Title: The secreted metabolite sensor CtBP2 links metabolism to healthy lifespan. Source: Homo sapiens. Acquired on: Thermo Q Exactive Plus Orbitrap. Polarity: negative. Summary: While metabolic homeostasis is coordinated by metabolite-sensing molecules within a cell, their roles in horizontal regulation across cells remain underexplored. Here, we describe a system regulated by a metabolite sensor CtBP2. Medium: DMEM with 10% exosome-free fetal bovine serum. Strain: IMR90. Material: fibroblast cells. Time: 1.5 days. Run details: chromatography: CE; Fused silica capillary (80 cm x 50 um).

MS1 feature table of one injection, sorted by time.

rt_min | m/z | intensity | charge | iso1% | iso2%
10.64 | 174.947 | 4.5e4 | - | - | -
10.65 | 108.996 | 4.1e4 | - | - | -
10.65 | 352.890 | 5.3e3 | - | - | -
10.66 | 432.856 | 8.7e3 | - | - | -
10.66 | 96.968 | 7.4e3 | - | - | -
10.68 | 78.960 | 5.4e3 | - | - | -
10.69 | 96.960 | 7.5e3 | - | - | -
10.71 | 94.981 | 4.7e4 | - | - | -
10.71 | 174.947 | 4.3e4 | - | - | -
10.71 | 562.927 | 1.5e4 | 1 | 12 | -
10.71 | 280.960 | 1.4e4 | - | - | -
10.73 | 76.970 | 1.8e4 | - | - | -
10.73 | 414.845 | 7.6e3 | - | - | -
10.73 | 291.945 | 7.5e3 | 2 | 37 | -
10.73 | 806.753 | 6.0e3 | - | - | -
10.74 | 98.974 | 7.4e3 | - | - | -
10.77 | 261.073 | 3.1e4 | 1 | 11 | -
10.79 | 75.562 | 1.9e4 | - | - | -
10.79 | 275.088 | 5.3e3 | - | - | -
10.79 | 555.994 | 5.2e3 | - | - | -
10.80 | 308.978 | 1.1e4 | - | - | -
10.81 | 338.989 | 6.2e3 | - | - | -
10.84 | 174.947 | 4.7e4 | - | - | -
10.84 | 512.822 | 2.6e4 | - | - | -
10.84 | 98.974 | 9.2e3 | - | - | -
10.84 | 684.830 | 7.4e3 | - | - | -
10.85 | 108.996 | 3.7e4 | - | - | -
10.85 | 76.970 | 1.7e4 | - | - | -
10.85 | 380.015 | 1.3e4 | 1 | 11 | -
10.85 | 189.504 | 5.4e3 | - | - | -
10.85 | 608.836 | 5.2e3 | - | - | -
10.89 | 412.882 | 8.1e3 | - | - | -
10.90 | 610.799 | 3.7e4 | - | - | -
10.90 | 334.879 | 1.7e4 | - | - | -
10.91 | 188.056 | 2.4e4 | 1 | 7 | -
10.91 | 76.970 | 1.6e4 | - | - | -
10.93 | 188.056 | 2.6e4 | 1 | 7 | -
10.94 | 510.859 | 6.5e3 | - | - | -
10.94 | 286.033 | 6.4e3 | - | - | -
10.95 | 181.072 | 4.1e4 | - | - | -
10.95 | 426.022 | 1.8e4 | 1 | 11 | -
10.95 | 212.507 | 7.3e3 | - | - | -
10.97 | 98.974 | 8.3e3 | - | - | -
10.98 | 94.981 | 4.7e4 | - | - | -
10.98 | 174.947 | 4.5e4 | - | - | -
10.98 | 75.562 | 1.9e4 | - | - | -
10.99 | 175.998 | 1.8e4 | 2 | 11 | -
10.99 | 273.038 | 7.9e3 | - | - | -
11.00 | 353.004 | 3.7e4 | 1 | 9 | 3
11.00 | 450.981 | 9.5e3 | - | - | -
11.01 | 586.854 | 2.4e4 | - | - | -
11.02 | 80.963 | 5.8e3 | - | - | -
11.04 | 98.974 | 8.0e3 | - | - | -
11.05 | 174.947 | 4.1e4 | - | - | -
11.05 | 261.073 | 1.0e4 | 1 | 12 | -
11.05 | 275.088 | 9.4e3 | - | - | -
11.05 | 243.062 | 5.7e3 | - | - | -
11.11 | 254.991 | 1.0e5 | 1 | 6 | 2
11.11 | 352.968 | 2.5e4 | 1 | 7 | 4
11.11 | 646.898 | 7.0e3 | - | - | -
11.11 | 126.992 | 2.0e4 | - | - | -
11.11 | 450.945 | 1.4e4 | 1 | 9 | -
11.12 | 548.921 | 1.5e4 | 1 | 8 | -
11.13 | 94.981 | 4.6e4 | - | - | -
11.13 | 108.996 | 3.7e4 | - | - | -
11.13 | 76.970 | 1.8e4 | - | - | -
11.14 | 176.936 | 4.5e4 | - | - | -
11.14 | 174.947 | 3.5e4 | - | - | -
11.14 | 73.029 | 1.2e4 | - | - | -
11.16 | 96.971 | 5.9e3 | - | - | -
11.17 | 75.562 | 2.0e4 | - | - | -
11.17 | 155.002 | 1.3e4 | - | - | -
11.17 | 154.947 | 5.2e3 | - | - | -
11.22 | 399.009 | 1.5e4 | 1 | 10 | -
11.23 | 199.001 | 9.7e3 | 2 | 15 | -
11.24 | 146.046 | 1.0e4 | - | - | -
11.24 | 505.988 | 7.3e3 | - | - | -
11.24 | 211.082 | 6.9e3 | - | - | -
11.24 | 377.025 | 1.5e5 | 1 | 6 | 3
11.24 | 363.150 | 4.7e4 | - | - | -
11.24 | 461.127 | 2.4e4 | - | - | -
11.24 | 361.135 | 1.6e4 | - | - | -
11.24 | 163.061 | 1.5e4 | - | - | -
11.24 | 371.136 | 1.2e4 | - | - | -
11.24 | 475.002 | 9.2e3 | - | - | -
11.24 | 244.067 | 8.3e3 | - | - | -
11.24 | 459.112 | 6.9e3 | - | - | -
11.24 | 239.077 | 5.8e3 | - | - | -
11.25 | 507.263 | 6.0e3 | 1 | 32 | -
11.26 | 496.985 | 5.5e3 | - | - | -
11.27 | 301.030 | 5.3e3 | - | - | -
11.28 | 256.236 | 8.1e3 | - | - | -
11.28 | 98.974 | 7.4e3 | - | - | -
11.28 | 96.960 | 6.0e3 | - | - | -
11.29 | 75.561 | 2.5e4 | - | - | -
11.29 | 325.184 | 1.9e4 | 1 | 22 | -
11.29 | 339.200 | 1.6e4 | 1 | 22 | -
11.29 | 594.963 | 7.0e3 | - | - | -
11.29 | 284.267 | 6.2e3 | - | - | -
11.30 | 108.996 | 3.3e4 | - | - | -
